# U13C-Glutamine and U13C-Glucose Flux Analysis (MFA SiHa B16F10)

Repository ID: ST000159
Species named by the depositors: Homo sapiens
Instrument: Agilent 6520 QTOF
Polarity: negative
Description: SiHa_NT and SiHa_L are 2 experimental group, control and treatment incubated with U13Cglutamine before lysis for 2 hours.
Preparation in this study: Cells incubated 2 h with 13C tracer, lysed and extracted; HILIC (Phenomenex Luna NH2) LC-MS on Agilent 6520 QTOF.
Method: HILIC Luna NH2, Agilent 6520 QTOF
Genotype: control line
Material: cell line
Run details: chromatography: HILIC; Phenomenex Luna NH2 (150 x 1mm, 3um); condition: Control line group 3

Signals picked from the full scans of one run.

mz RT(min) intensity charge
459.304 26.86 1.5e3 -
651.352 26.86 1.2e3 -
489.293 26.86 1.0e3 -
448.261 26.88 1.3e3 -
402.197 26.88 1.2e3 -
318.149 26.88 1.1e3 -
313.901 26.88 1.1e3 -
418.249 26.91 1.2e3 -
715.373 26.91 1.1e3 -
670.364 26.91 1.0e3 -
635.356 26.91 1.0e3 -
671.357 26.91 1.0e3 -
682.366 26.93 1.1e3 -
635.367 26.93 1.0e3 -
195.033 26.94 1.4e3 -
655.356 26.94 1.1e3 -
277.121 26.94 1.1e3 -
685.365 26.96 1.2e3 -
592.324 26.96 1.2e3 -
783.426 26.96 1.2e3 -
658.357 26.96 9.8e2 -
423.273 26.98 1.4e3 -
675.369 26.98 1.2e3 -
683.362 26.98 1.1e3 -
268.155 26.99 1.7e3 -
332.882 26.99 1.2e3 -
416.869 26.99 1.2e3 -
717.385 26.99 1.2e3 -
623.354 26.99 1.1e3 -
633.361 26.99 9.7e2 -
193.059 27.01 1.2e3 -
272.883 27.01 1.2e3 -
493.310 27.01 1.2e3 -
293.176 27.03 2.2e3 -
591.335 27.03 1.3e3 -
735.372 27.03 1.3e3 -
460.297 27.03 1.1e3 -
525.309 27.03 9.8e2 -
643.369 27.04 1.9e3 -
177.040 27.04 1.7e3 -
